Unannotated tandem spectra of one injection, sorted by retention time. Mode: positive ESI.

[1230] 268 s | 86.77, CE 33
68.91 : 10, 86.94 : 999

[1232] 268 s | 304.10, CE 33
199.11 : 229, 285.11 : 81, 286.31 : 191, 286.92 : 999

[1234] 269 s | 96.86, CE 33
95.88 : 999, 96.91 : 679

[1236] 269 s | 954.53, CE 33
627.53 : 81, 639.55 : 84, 669.45 : 85, 760.49 : 68, 792.40 : 999, 793.48 : 73, 831.51 : 124, 922.57 : 63

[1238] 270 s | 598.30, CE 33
211.14 : 65, 229.09 : 404, 241.13 : 72, 247.14 : 186, 258.49 : 43, 259.11 : 155, 265.03 : 999, 277.14 : 48, 295.11 : 520, 312.88 : 44, 390.92 : 85, 426.95 : 294, 561.57 : 44

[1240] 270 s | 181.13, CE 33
131.97 : 72, 133.00 : 696, 134.04 : 999, 135.03 : 244, 149.01 : 73, 161.92 : 55, 163.05 : 450

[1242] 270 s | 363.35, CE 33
344.44 : 51, 345.41 : 999, 346.34 : 227

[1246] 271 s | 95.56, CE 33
66.90 : 2, 80.93 : 2, 95.85 : 999

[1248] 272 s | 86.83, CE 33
68.96 : 12, 86.97 : 999

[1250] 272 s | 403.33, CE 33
190.04 : 174, 208.15 : 42, 216.16 : 73, 234.13 : 639, 235.14 : 70, 313.19 : 146, 356.46 : 74, 357.26 : 631, 358.26 : 110, 359.27 : 250, 360.33 : 41, 384.34 : 117, 385.35 : 999, 386.44 : 188

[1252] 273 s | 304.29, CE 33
199.02 : 192, 285.36 : 62, 286.29 : 94, 286.90 : 999

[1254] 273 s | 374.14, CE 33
235.07 : 155, 253.22 : 55, 339.24 : 60, 356.96 : 999

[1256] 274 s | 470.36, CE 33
453.41 : 999

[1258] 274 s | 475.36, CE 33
309.30 : 56, 331.36 : 127, 332.29 : 75, 341.93 : 48, 345.38 : 63, 347.18 : 278, 385.28 : 50, 405.37 : 145, 414.24 : 133, 428.11 : 135, 431.25 : 999, 432.21 : 57, 438.17 : 75, 439.44 : 141, 445.36 : 47, 456.68 : 130, 457.49 : 877, 458.57 : 60

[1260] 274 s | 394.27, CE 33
191.05 : 110, 209.14 : 890, 377.01 : 999

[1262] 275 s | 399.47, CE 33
277.26 : 105, 278.55 : 90, 295.26 : 91, 309.41 : 201, 310.32 : 103, 325.28 : 80, 337.41 : 96, 338.65 : 241, 339.31 : 459, 340.47 : 137, 353.36 : 329, 355.54 : 95, 362.36 : 235, 363.49 : 88, 366.44 : 175, 367.30 : 100, 381.18 : 999, 382.33 : 242

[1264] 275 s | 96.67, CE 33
95.86 : 999, 96.90 : 590

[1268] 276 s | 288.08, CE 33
252.92 : 999, 269.22 : 65, 270.10 : 147

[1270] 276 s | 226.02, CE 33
209.14 : 999

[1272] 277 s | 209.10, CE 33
132.95 : 304, 133.90 : 999, 134.92 : 256

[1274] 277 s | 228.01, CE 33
210.03 : 999

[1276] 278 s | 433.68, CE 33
225.13 : 138, 231.13 : 71, 285.19 : 51, 287.22 : 53, 311.22 : 55, 313.32 : 50, 365.28 : 91, 379.49 : 242, 386.33 : 112, 387.29 : 60, 389.30 : 89, 390.35 : 95, 397.34 : 999, 398.43 : 192, 401.29 : 106, 414.58 : 80, 415.36 : 827, 416.53 : 135

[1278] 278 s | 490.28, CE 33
473.31 : 999

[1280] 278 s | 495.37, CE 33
255.26 : 195, 256.26 : 84, 269.43 : 72, 297.32 : 81, 327.35 : 516, 328.36 : 235, 332.34 : 70, 420.36 : 154, 421.53 : 178, 436.39 : 116, 448.44 : 135, 449.26 : 134, 450.54 : 95, 459.49 : 82, 460.29 : 92, 476.53 : 423, 477.33 : 999, 478.34 : 279

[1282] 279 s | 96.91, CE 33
68.93 : 9, 96.91 : 999

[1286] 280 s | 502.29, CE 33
191.17 : 42, 199.31 : 50, 203.18 : 83, 213.06 : 69, 229.27 : 63, 259.27 : 125, 269.20 : 852, 287.33 : 999, 305.23 : 66, 413.36 : 69, 431.38 : 192, 449.32 : 529, 484.26 : 184

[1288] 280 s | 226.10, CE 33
158.93 : 46, 207.03 : 48, 208.17 : 144, 209.13 : 999

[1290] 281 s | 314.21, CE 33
133.12 : 55, 134.10 : 438, 135.01 : 470, 191.14 : 74, 192.02 : 999, 193.04 : 394

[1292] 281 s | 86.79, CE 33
68.71 : 12, 86.89 : 999

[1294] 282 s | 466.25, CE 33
137.17 : 116, 223.00 : 63, 240.97 : 150, 258.44 : 243, 259.16 : 415, 269.27 : 54, 276.97 : 96, 295.02 : 999, 447.49 : 50, 448.41 : 54

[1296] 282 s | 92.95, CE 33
60.83 : 251, 74.89 : 16, 93.15 : 999

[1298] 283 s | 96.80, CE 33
95.92 : 999, 97.00 : 569

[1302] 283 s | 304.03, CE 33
198.98 : 207, 267.37 : 47, 285.20 : 211, 286.10 : 83, 286.96 : 999

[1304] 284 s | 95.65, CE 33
94.93 : 417, 95.88 : 999

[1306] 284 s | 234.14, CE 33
151.12 : 54, 217.04 : 999

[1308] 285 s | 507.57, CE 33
203.15 : 148, 309.29 : 64, 327.25 : 999, 328.32 : 175, 329.29 : 303, 330.37 : 45, 460.39 : 63, 461.52 : 54, 489.45 : 177

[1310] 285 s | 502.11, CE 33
229.29 : 69, 259.25 : 51, 269.20 : 328, 287.17 : 999, 305.15 : 184, 431.28 : 45, 449.29 : 112, 466.49 : 79, 467.22 : 64, 483.37 : 47, 484.29 : 71

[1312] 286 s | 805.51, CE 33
611.36 : 837, 642.66 : 116, 643.38 : 999, 772.92 : 212, 773.52 : 925

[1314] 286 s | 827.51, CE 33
795.53 : 999, 796.49 : 310

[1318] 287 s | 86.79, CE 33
68.90 : 8, 86.77 : 999

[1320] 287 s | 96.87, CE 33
69.00 : 18, 96.98 : 999

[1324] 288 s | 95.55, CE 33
94.89 : 427, 95.92 : 999

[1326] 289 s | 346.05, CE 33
155.11 : 85, 172.88 : 289, 195.17 : 171, 212.87 : 999, 275.26 : 665, 293.21 : 702, 310.98 : 436

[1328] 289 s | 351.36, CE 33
235.27 : 397, 253.14 : 147, 281.33 : 546, 282.27 : 58, 315.23 : 67, 333.40 : 999, 334.43 : 191

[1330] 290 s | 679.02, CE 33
252.94 : 60, 315.44 : 107, 333.18 : 199, 349.56 : 46, 351.37 : 999, 385.46 : 69, 514.57 : 71, 515.49 : 89, 517.57 : 103, 563.32 : 47, 625.64 : 49, 633.46 : 53, 643.35 : 97, 645.54 : 59, 647.70 : 107, 659.32 : 74, 660.56 : 61, 661.77 : 132

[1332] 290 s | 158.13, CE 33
101.90 : 706, 116.01 : 45, 158.06 : 999

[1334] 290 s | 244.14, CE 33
226.23 : 999

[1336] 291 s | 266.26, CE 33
147.07 : 140, 163.18 : 140, 178.04 : 131, 183.06 : 236, 193.01 : 143, 195.26 : 157, 197.09 : 316, 210.08 : 192, 210.99 : 209, 221.23 : 176, 223.15 : 287, 231.09 : 218, 233.18 : 363, 239.16 : 485, 247.24 : 861, 248.16 : 593, 249.13 : 999, 251.04 : 293

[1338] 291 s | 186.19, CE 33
56.91 : 649, 70.91 : 999, 84.95 : 687, 98.95 : 89, 109.96 : 179, 112.88 : 46, 123.10 : 50, 139.06 : 59, 149.12 : 87, 149.99 : 46, 151.04 : 71, 152.96 : 120, 153.82 : 155, 157.10 : 45, 167.06 : 430, 168.00 : 253, 169.09 : 653

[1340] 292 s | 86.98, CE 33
59.95 : 2, 69.01 : 15, 86.80 : 999

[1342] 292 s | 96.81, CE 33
54.98 : 8, 96.96 : 999

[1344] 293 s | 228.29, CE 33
175.12 : 524, 193.14 : 999, 210.13 : 371, 211.11 : 793

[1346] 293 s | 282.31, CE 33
250.23 : 999, 251.26 : 125

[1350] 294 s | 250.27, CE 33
121.09 : 121, 137.12 : 478, 173.03 : 679, 189.20 : 208, 191.21 : 124, 193.02 : 169, 203.07 : 265, 205.04 : 217, 207.10 : 104, 215.10 : 168, 217.02 : 308, 219.16 : 197, 221.23 : 114, 222.40 : 145, 223.24 : 182, 231.25 : 999, 232.22 : 647, 232.96 : 786

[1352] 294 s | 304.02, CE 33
177.11 : 41, 199.06 : 220, 212.30 : 147, 243.09 : 46, 245.25 : 44, 267.32 : 126, 285.28 : 591, 286.33 : 356, 286.96 : 999

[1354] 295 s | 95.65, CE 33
94.92 : 384, 95.89 : 999

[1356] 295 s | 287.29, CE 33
145.07 : 76, 159.11 : 47, 172.99 : 53, 199.18 : 56, 203.10 : 40, 213.18 : 106, 227.19 : 61, 229.22 : 170, 259.22 : 43, 268.47 : 87, 269.30 : 999, 270.40 : 289

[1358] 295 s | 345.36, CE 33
212.49 : 44, 252.37 : 49, 261.37 : 127, 270.50 : 42, 273.42 : 60, 280.86 : 57, 289.49 : 49, 291.29 : 83, 299.12 : 79, 303.28 : 70, 309.27 : 135, 310.24 : 80, 326.66 : 271, 327.33 : 999, 328.28 : 215

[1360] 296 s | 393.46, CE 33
361.34 : 999, 362.38 : 179

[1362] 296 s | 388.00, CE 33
263.08 : 226, 268.99 : 157, 275.30 : 214, 281.24 : 189, 287.15 : 212, 319.43 : 204, 320.49 : 151, 330.42 : 157, 341.12 : 520, 343.03 : 228, 349.39 : 215, 351.34 : 268, 352.07 : 166, 352.96 : 162, 355.22 : 714, 369.22 : 922, 370.43 : 749, 371.47 : 999

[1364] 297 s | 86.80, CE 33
68.96 : 21, 86.88 : 999

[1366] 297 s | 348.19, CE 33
195.17 : 140, 212.91 : 999, 295.16 : 165, 312.96 : 114

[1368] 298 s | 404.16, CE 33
387.08 : 999

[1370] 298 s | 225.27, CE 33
99.96 : 999, 101.04 : 48, 143.15 : 71, 207.09 : 44

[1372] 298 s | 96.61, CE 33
95.92 : 999, 96.92 : 449

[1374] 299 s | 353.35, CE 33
195.14 : 180, 235.14 : 201, 253.16 : 83, 317.31 : 200, 321.29 : 44, 324.53 : 40, 325.26 : 44, 334.22 : 147, 335.29 : 999, 336.35 : 194

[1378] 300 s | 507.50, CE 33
202.98 : 75, 327.36 : 999, 328.39 : 187, 329.35 : 200

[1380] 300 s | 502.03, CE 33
269.13 : 333, 286.29 : 78, 287.25 : 543, 305.30 : 999, 339.29 : 67, 361.41 : 185, 373.23 : 80, 413.46 : 71, 433.02 : 86, 441.02 : 76, 449.28 : 194, 455.35 : 163, 465.48 : 94, 467.27 : 164, 469.70 : 74, 483.35 : 342, 484.27 : 195, 485.49 : 145

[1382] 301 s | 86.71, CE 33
85.93 : 435, 86.87 : 999

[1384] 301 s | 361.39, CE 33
219.19 : 999, 220.18 : 122, 315.32 : 46, 343.38 : 779, 344.35 : 137

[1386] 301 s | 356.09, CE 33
161.05 : 79, 195.05 : 149, 196.98 : 999, 303.19 : 176, 321.26 : 189, 338.10 : 636

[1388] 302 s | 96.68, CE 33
68.95 : 11, 96.90 : 999

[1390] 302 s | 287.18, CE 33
145.16 : 64, 163.04 : 61, 173.12 : 66, 177.20 : 78, 185.08 : 65, 187.15 : 96, 189.18 : 68, 199.21 : 78, 203.21 : 90, 213.16 : 105, 219.06 : 95, 227.20 : 103, 229.15 : 136, 231.23 : 81, 245.34 : 62, 259.25 : 124, 268.15 : 86, 269.20 : 999

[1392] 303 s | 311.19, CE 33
237.23 : 286, 255.07 : 425, 293.14 : 999

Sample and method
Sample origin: Nicotiana tabacum
Strain: White Burley
Method: LC-MS positive ion mode, Thermo LTQ
Material: leaf
Data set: M-CMV infected Nicotiana tabacum
